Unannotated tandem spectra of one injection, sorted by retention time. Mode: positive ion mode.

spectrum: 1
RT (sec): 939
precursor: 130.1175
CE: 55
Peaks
> 88.1125[999]
> 89.1157[42]

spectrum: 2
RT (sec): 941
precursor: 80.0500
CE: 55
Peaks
> 53.0395[31]
> 63.9986[13]
> 80.0501[999]

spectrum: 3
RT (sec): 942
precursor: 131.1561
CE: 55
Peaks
> 88.1126[999]
> 89.1158[102]

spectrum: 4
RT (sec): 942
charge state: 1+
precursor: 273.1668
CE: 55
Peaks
> 53.5529[462]
> 64.8771[525]
> 70.8376[541]
> 71.4291[585]
> 83.8650[554]
> 195.2597[611]
> 273.1672[999]

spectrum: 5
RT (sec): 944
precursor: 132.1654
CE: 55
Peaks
> 87.1002[32]
> 88.1126[565]
> 89.1158[999]
> 90.1190[59]
> 132.1661[104]

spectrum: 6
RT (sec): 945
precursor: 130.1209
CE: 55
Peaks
> 86.0969[37]
> 88.1126[999]
> 89.1158[37]

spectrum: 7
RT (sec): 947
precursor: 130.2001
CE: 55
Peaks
> 88.1126[999]
> 89.1160[40]

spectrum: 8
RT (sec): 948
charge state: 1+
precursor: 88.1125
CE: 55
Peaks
> 53.0031[25]
> 61.0292[230]
> 70.0659[27]
> 72.0451[143]
> 88.1126[999]

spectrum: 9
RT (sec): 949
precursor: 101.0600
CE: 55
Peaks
> 58.0659[321]
> 59.0612[999]
> 60.0452[76]
> 60.0816[178]
> 69.0342[38]
> 72.0815[129]
> 73.0654[221]
> 74.0607[56]
> 74.0971[697]
> 101.0603[34]

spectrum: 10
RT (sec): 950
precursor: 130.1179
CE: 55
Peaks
> 88.1125[999]
> 89.1159[40]

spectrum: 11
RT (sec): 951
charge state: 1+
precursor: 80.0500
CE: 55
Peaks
> 53.0395[32]
> 63.9985[10]
> 80.0501[999]

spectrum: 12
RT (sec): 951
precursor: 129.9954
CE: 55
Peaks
> 86.0969[44]
> 88.1125[999]

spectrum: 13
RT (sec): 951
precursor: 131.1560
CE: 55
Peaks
> 88.1126[999]
> 89.1160[98]

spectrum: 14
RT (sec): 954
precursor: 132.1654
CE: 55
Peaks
> 87.1002[31]
> 88.1126[593]
> 89.1158[999]
> 90.1193[48]
> 132.1659[116]

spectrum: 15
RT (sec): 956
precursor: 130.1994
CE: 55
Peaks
> 88.1126[999]
> 89.1159[37]

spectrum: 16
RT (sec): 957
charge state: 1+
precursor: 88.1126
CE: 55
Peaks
> 51.9338[8]
> 53.0032[44]
> 56.0505[10]
> 61.0292[227]
> 69.0704[14]
> 70.0659[25]
> 72.0451[145]
> 77.9567[10]
> 88.1125[999]

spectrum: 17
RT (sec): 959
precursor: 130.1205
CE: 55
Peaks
> 86.0970[38]
> 88.1125[999]
> 89.1159[55]

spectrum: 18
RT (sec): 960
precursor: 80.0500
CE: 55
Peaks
> 53.0395[33]
> 63.9985[10]
> 80.0501[999]

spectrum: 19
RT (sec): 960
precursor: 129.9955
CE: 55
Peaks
> 88.1126[999]

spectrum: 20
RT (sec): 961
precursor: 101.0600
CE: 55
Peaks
> 53.0031[32]
> 55.0551[48]
> 58.0296[33]
> 58.0660[361]
> 59.0612[999]
> 60.0452[75]
> 60.0816[221]
> 69.0342[67]
> 72.0815[144]
> 73.0655[327]
> 74.0607[68]
> 74.0971[845]
> 101.0602[54]

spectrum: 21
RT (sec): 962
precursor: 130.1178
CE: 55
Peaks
> 88.1125[999]

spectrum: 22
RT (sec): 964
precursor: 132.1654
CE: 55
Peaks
> 87.1002[33]
> 88.1126[570]
> 89.1158[999]
> 90.1192[49]
> 132.1660[113]

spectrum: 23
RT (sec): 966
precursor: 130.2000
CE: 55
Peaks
> 88.1126[999]
> 89.1161[37]

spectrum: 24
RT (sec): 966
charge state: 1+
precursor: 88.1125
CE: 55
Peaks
> 53.0031[18]
> 58.0661[12]
> 61.0292[247]
> 70.0658[24]
> 72.0451[118]
> 88.1126[999]

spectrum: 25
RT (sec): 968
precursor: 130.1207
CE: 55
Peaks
> 88.1126[999]
> 89.1161[59]

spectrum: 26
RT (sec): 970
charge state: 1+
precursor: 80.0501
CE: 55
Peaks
> 53.0394[37]
> 63.9985[11]
> 80.0500[999]

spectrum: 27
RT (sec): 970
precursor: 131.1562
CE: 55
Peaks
> 86.0971[31]
> 88.1126[999]
> 89.1160[115]

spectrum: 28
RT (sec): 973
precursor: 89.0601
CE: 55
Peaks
> 53.0031[33]
> 61.0292[999]
> 72.0451[358]
> 72.0815[41]

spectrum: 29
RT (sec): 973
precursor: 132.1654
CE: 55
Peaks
> 87.1002[36]
> 88.1125[582]
> 89.1158[999]
> 90.1189[57]
> 132.1659[106]

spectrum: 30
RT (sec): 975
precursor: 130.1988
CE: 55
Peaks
> 86.0969[36]
> 88.1125[999]
> 89.1158[44]

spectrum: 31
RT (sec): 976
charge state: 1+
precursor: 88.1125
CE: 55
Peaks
> 53.0029[24]
> 57.8935[13]
> 61.0292[398]
> 70.0658[13]
> 72.0451[158]
> 76.9262[14]
> 88.1125[999]

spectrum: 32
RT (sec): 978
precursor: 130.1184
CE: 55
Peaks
> 86.0968[33]
> 88.1126[999]
> 89.1160[34]

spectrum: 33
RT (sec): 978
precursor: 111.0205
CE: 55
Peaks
> 55.0551[133]
> 57.9357[79]
> 67.0549[52]
> 69.0706[207]
> 88.0047[829]
> 89.0024[233]
> 93.0703[60]
> 95.0124[48]
> 97.0099[999]
> 98.0075[274]
> 104.0177[56]
> 106.0150[111]
> 107.0127[48]
> 111.0203[54]

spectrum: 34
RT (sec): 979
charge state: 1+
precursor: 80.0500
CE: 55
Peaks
> 53.0394[40]
> 63.9985[12]
> 80.0500[999]

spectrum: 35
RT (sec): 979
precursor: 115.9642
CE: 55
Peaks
> 55.0551[90]
> 57.9356[63]
> 59.0500[67]
> 70.0658[42]
> 72.0450[46]
> 74.0607[91]
> 74.0971[352]
> 74.9381[177]
> 75.0267[182]
> 81.0007[43]
> 88.0762[55]
> 92.9485[116]
> 93.0370[999]
> 110.9586[46]

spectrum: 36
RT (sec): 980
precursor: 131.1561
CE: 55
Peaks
> 88.1126[999]
> 89.1160[131]

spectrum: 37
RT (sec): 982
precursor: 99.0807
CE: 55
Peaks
> 53.0395[33]
> 55.0551[181]
> 57.0343[47]
> 57.9357[59]
> 79.0549[277]
> 81.0705[999]
> 82.0737[54]
> 88.0048[69]
> 97.0100[78]
> 99.0809[175]

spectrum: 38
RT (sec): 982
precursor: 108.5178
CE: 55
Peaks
> 54.0428[60]
> 55.0551[50]
> 67.0550[431]
> 79.0548[287]
> 80.0581[999]
> 81.0705[178]
> 96.0529[86]

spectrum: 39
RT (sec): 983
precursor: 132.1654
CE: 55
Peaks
> 87.1002[35]
> 88.1126[603]
> 89.1158[999]
> 90.1190[53]
> 132.1659[119]

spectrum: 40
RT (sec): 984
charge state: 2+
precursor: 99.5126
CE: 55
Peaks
> 55.0550[174]
> 57.0344[56]
> 57.9357[30]
> 79.0548[223]
> 81.0704[999]
> 82.0738[80]
> 88.0047[174]
> 89.0024[61]
> 97.0099[151]
> 115.9640[190]
> 116.9718[49]
> 117.9596[70]
> 133.9747[62]

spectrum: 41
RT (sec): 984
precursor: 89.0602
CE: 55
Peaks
> 61.0292[999]
> 71.9410[51]
> 72.0451[188]
> 74.9982[82]

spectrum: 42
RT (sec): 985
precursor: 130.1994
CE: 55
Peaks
> 86.0970[35]
> 88.1126[999]

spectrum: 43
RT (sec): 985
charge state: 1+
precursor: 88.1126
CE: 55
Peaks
> 61.0292[921]
> 70.0658[29]
> 71.9407[32]
> 72.0450[147]
> 74.9982[107]
> 84.0036[41]
> 88.1125[999]

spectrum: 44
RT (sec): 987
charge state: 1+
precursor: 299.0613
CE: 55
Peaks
> 57.0709[98]
> 73.0475[196]
> 91.0578[999]
> 93.0546[94]
> 114.0734[79]
> 225.0436[69]
> 227.0409[70]
> 266.9990[281]
> 267.9988[545]
> 268.9961[665]
> 283.0293[373]
> 284.0310[370]
> 285.0266[444]
> 299.0609[183]

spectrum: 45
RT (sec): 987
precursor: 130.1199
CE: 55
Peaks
> 88.1126[999]

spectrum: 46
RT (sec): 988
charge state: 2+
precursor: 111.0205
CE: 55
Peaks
> 88.0047[999]
> 88.5033[270]
> 89.0023[332]
> 97.0099[949]
> 98.0075[311]
> 99.5125[139]
> 106.0151[95]
> 108.5177[53]
> 115.9642[695]
> 116.9621[54]
> 116.9720[176]
> 117.9596[188]
> 133.9745[277]
> 135.9699[76]

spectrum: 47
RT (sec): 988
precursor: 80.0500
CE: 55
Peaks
> 53.0031[7]
> 53.0394[70]
> 57.9356[12]
> 59.9310[12]
> 61.0114[8]
> 63.9985[25]
> 74.9381[11]
> 75.9359[5]
> 76.9335[11]
> 80.0501[999]

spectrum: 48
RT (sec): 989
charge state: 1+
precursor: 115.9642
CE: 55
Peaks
> 55.0551[79]
> 57.9357[210]
> 59.0500[65]
> 62.9905[34]
> 72.0452[34]
> 73.9304[51]
> 74.0608[32]
> 74.0971[129]
> 74.9382[999]
> 75.0267[325]
> 75.9360[83]
> 92.9485[284]
> 93.0370[645]
> 115.9643[106]

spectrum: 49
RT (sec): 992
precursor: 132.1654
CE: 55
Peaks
> 59.9311[58]
> 87.1002[30]
> 88.0047[126]
> 88.1126[582]
> 89.0024[56]
> 89.1158[999]
> 90.1189[57]
> 97.0099[125]
> 98.0075[72]
> 115.9642[94]
> 117.9596[53]
> 118.9674[47]
> 132.1659[112]

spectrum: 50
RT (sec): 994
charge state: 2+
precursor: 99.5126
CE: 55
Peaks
> 55.0551[215]
> 57.9357[115]
> 79.0549[257]
> 81.0704[999]
> 82.0738[48]
> 88.0048[212]
> 88.5036[105]
> 89.0023[38]
> 97.0100[155]
> 98.0073[46]
> 115.9641[188]
> 117.9593[58]

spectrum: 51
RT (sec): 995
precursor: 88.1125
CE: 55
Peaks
> 61.0292[999]
> 71.9409[191]
> 72.0450[64]
> 74.9982[284]
> 84.0034[140]
> 88.1125[340]

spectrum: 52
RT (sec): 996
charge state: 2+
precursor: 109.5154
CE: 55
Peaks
> 67.0549[400]
> 74.9982[295]
> 81.0705[153]
> 84.0034[174]
> 86.5061[999]
> 86.9932[267]
> 87.0043[542]
> 95.5113[200]
> 96.0096[155]
> 100.0246[245]
> 105.0034[403]
> 112.9670[515]
> 113.9637[307]
> 131.9742[163]

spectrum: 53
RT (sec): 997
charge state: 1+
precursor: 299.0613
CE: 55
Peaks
> 73.0475[427]
> 91.0580[999]
> 92.0571[119]
> 224.0262[80]
> 225.0428[124]
> 226.0431[89]
> 227.0410[88]
> 266.9986[448]
> 267.9994[485]
> 268.9968[797]
> 283.0305[410]
> 284.0306[367]
> 285.0282[437]
> 299.0613[152]

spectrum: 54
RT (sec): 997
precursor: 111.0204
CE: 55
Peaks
> 55.0551[65]
> 57.9356[81]
> 69.0706[94]
> 84.9463[31]
> 88.0047[921]
> 89.0023[272]
> 97.0099[999]
> 98.0076[259]
> 100.0116[39]
> 105.0036[31]
> 106.0151[109]
> 107.0126[34]

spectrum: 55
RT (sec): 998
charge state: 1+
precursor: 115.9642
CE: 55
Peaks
> 55.0551[157]
> 57.9357[188]
> 59.0499[94]
> 62.9905[51]
> 70.0658[64]
> 73.9304[57]
> 74.0971[115]
> 74.9382[987]
> 75.0267[563]
> 75.9360[167]
> 92.9485[229]
> 93.0370[999]
> 93.9465[52]
> 115.9641[111]

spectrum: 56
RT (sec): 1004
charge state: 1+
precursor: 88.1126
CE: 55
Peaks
> 61.0292[999]
> 69.0706[50]
> 71.9410[62]
> 72.0450[76]
> 74.9982[129]
> 84.0034[75]
> 88.1125[313]

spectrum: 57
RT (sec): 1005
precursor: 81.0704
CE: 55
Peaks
> 53.0031[27]
> 53.0395[168]
> 56.9656[240]
> 65.0393[32]
> 66.0472[29]
> 79.0548[744]
> 81.0704[999]

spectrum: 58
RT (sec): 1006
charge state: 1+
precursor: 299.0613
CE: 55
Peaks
> 73.0474[410]
> 91.0577[999]
> 93.0550[83]
> 182.9555[269]
> 200.9652[200]
> 225.0431[175]
> 226.0435[94]
> 266.9981[356]
> 267.9999[366]
> 268.9960[605]
> 283.0297[238]
> 284.0305[318]
> 285.0289[351]
> 299.0610[193]

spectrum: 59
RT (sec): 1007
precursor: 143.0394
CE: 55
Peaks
> 55.0551[101]
> 57.0707[74]
> 57.9356[31]
> 59.0500[49]
> 60.9872[102]
> 69.0706[116]
> 78.9976[238]
> 84.9602[90]
> 97.0079[999]
> 102.0133[33]
> 116.9721[132]
> 120.0236[769]
> 138.0340[297]
> 143.0394[35]

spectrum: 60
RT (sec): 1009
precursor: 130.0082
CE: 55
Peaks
> 86.0968[34]
> 88.1126[999]

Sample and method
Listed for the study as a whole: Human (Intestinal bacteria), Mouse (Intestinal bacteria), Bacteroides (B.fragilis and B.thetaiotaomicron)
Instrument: Thermo Q-Exactive HF
Sample: treatment: 13C-labelled inulin tracer; time: 24 h; material: culture medium supernatant; method: Fmoc-derivatization-LC-HRMS
Dataset: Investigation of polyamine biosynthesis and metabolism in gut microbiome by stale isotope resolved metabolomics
